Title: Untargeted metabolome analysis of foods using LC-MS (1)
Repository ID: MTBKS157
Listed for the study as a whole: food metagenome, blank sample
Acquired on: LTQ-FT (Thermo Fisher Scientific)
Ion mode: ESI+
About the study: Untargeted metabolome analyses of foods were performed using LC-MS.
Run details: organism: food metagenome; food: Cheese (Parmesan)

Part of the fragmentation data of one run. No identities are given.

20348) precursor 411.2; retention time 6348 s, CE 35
strong (>30%): 371.1
medium (5-30%): 403.1 396.8 394.1 391.3 389.7 388.8 370.2 367.9 353.1 349.8 322.8 322.2 313.2
weak (<5%): 398.6 388.1 384.9 383.7 376.1 372.5 371.8 366.1 354.1 352.2 350.9 311.4 310.0 154.9

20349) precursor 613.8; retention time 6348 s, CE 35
strong (>30%): 604.3 599.1 576.6 541.6 523.8
medium (5-30%): 596.1 595.5 594.1 593.1 591.2 586.6 585.6 578.0 572.8 570.1 568.8 567.8 564.0 557.8 554.0 548.9 542.7 533.7 524.8 522.8 508.5 494.9 478.9

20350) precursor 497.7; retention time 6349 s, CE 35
strong (>30%): 479.8 475.4 460.2 457.8
medium (5-30%): 497.9 488.5 485.2 482.0 477.8 477.0 474.6 469.6 468.7 461.7 456.2 454.6 451.8 451.1 450.4 443.8 433.7 426.1 415.7 412.1 407.9 364.1 353.2 278.3

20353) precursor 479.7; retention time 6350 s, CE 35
strong (>30%): 435.7 434.8 389.8
medium (5-30%): 474.4 466.3 461.8 449.7 407.6 390.8 361.1
weak (<5%): 464.9 448.9 442.4 420.6 417.9 403.9 391.6 362.0 350.3 347.0 266.0

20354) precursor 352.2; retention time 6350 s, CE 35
strong (>30%): 311.2
medium (5-30%): 328.9
weak (<5%): 351.9 343.9 338.9 315.3

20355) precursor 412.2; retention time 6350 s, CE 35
strong (>30%): 371.2 370.5 349.9 322.9
medium (5-30%): 407.5 403.1 398.0 394.0 391.6 389.4 369.2 368.2 365.9 355.3 354.1 353.2 352.2 350.8 321.8 313.1 311.9 310.2
weak (<5%): 403.8 398.8 394.9 383.7 367.0 310.9

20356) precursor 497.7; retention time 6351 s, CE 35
strong (>30%): 497.5 488.8 483.2 479.7 477.8 470.0 467.9 460.3 456.9 452.8 451.2
medium (5-30%): 485.8 480.3 476.9 475.6 474.8 461.3 456.3 453.7 440.9 436.7 410.2 401.9 397.5 382.3 363.9 343.2

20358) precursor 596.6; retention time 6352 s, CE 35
strong (>30%): 522.7 506.8
medium (5-30%): 585.2 552.7 551.1 540.2 524.7 523.7 507.8 505.8
weak (<5%): 596.4 587.8 582.3 579.0 571.5 568.1 566.0 559.3 556.8 554.8 549.8 536.9 535.9

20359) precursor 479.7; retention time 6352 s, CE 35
strong (>30%): 435.9 434.8 389.7
medium (5-30%): 475.0 464.8 459.4 442.7 436.9 407.7 390.9
weak (<5%): 465.6 461.8 452.8 451.8 443.8 420.8 407.1 362.0

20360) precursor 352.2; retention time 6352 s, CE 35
strong (>30%): 311.2
medium (5-30%): 328.9
weak (<5%): 337.8 334.0 331.6 329.8 328.0 306.3

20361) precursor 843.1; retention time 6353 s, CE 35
strong (>30%): 825.0 798.6 797.7 778.7 713.5 382.5
medium (5-30%): 814.1 780.7 769.8 762.7 753.6 697.6 641.9 367.0

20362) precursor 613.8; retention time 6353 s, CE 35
strong (>30%): 604.2 594.6 592.6 578.9 577.3 570.3 568.8 561.4 523.9
medium (5-30%): 595.9 591.2 567.7 566.5 539.7 533.9 525.2 454.0 358.0 339.9

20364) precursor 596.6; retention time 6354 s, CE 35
strong (>30%): 522.8 506.8
medium (5-30%): 524.6 523.8 507.7
weak (<5%): 596.8 586.9 583.3 578.9 577.6 573.8 558.5 556.8 555.6 540.3 521.8 505.7 492.6 460.0 454.0

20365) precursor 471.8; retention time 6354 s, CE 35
strong (>30%): 453.7 451.0 443.8 427.1
medium (5-30%): 468.4 467.3 466.1 464.1 462.1 451.9 449.4 448.3 440.8 431.7 430.1 427.9 426.3 424.8 411.8 402.3 384.3 346.1 318.2 262.0
weak (<5%): 461.5 454.3 413.8 290.1

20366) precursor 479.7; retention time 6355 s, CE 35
strong (>30%): 435.8 434.8 389.8
medium (5-30%): 470.5 464.6 461.7 407.6 390.8 362.0
weak (<5%): 477.3 459.8 453.3 451.9 449.7 443.2 442.5

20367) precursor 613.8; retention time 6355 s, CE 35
strong (>30%): 599.2 595.6 592.0 591.0 586.9 577.0 568.7 541.7 523.7
medium (5-30%): 613.7 601.6 596.9 590.1 588.6 577.9 572.8 572.2 569.5 567.6 565.6 545.5 537.1 526.2 524.9 522.8 509.0 477.9 307.5

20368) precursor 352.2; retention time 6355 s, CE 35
strong (>30%): 311.2
medium (5-30%): 328.7
weak (<5%): 340.6 333.9 323.4

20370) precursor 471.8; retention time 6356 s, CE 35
strong (>30%): 462.5 459.2 457.1 451.1 402.3
medium (5-30%): 460.4 457.8 454.3 453.3 448.8 445.7 443.9 435.4 425.5 420.8 412.3 411.7 410.8 396.1 389.8 346.0 318.4 290.0 186.3
weak (<5%): 444.6 434.4 431.5

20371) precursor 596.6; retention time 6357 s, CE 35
strong (>30%): 522.8 506.9
medium (5-30%): 524.3 507.8 506.0
weak (<5%): 582.2 573.0 569.1 557.3 552.8 550.7 549.4 540.3 521.2 492.8 478.0

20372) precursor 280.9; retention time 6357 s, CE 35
strong (>30%): 265.0 262.8
medium (5-30%): 280.7 272.0 249.0
weak (<5%): 278.9 236.9 224.2

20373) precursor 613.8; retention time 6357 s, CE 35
strong (>30%): 523.7
medium (5-30%): 607.9 604.6 600.3 599.4 596.3 595.3 591.1 590.3 584.9 583.9 578.0 572.8 569.8 568.7 567.3 554.4 551.8 541.6 524.8 491.2
weak (<5%): 586.8 577.3 576.4 559.9 525.6 513.1 269.2

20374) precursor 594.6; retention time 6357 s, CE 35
strong (>30%): 520.8 504.9
medium (5-30%): 586.0 581.0 578.2 576.6 572.8 571.7 567.2 557.8 553.7 550.7 549.9 548.8 538.3 536.4 522.1 504.2 465.9 464.7
weak (<5%): 585.2 551.7 523.7 519.7 511.3 488.8 338.5 274.1

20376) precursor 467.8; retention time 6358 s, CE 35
strong (>30%): 408.9
medium (5-30%): 452.4 449.9 363.9
weak (<5%): 456.7 430.5 426.1 424.4 378.0

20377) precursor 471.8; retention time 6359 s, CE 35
strong (>30%): 457.7 454.0 449.7 448.3 443.8 430.2 426.2 402.3 381.8 358.9 338.4 260.2
medium (5-30%): 471.5 454.8 453.1 451.3 436.9 431.8 430.9 427.7 411.9 390.3 382.8 374.3 327.9 318.1 316.1 279.9

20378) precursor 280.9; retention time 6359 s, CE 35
strong (>30%): 265.0 262.9
medium (5-30%): 280.8 248.9
weak (<5%): 266.8 260.1 238.0 236.9

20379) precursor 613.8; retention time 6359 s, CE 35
strong (>30%): 595.7 591.1 577.5 569.9 559.2 548.6 524.9 523.8 404.0
medium (5-30%): 603.1 599.6 592.7 591.8 590.5 575.8 572.9 571.8 568.4 562.7 556.9 554.1 539.7 533.8 527.0 509.1 507.6 493.2 410.8

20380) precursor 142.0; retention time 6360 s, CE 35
strong (>30%): 97.8
weak (<5%): 113.9

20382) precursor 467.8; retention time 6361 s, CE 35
strong (>30%): 408.9
medium (5-30%): 449.9 377.8 363.9
weak (<5%): 458.3 454.5 452.3 440.2 426.0

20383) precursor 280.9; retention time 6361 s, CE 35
strong (>30%): 265.0 262.8
medium (5-30%): 275.3 271.7 258.1 249.0
weak (<5%): 280.9 269.9 260.7 235.1 204.7 162.6

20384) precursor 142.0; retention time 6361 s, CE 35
strong (>30%): 97.8
weak (<5%): 113.9
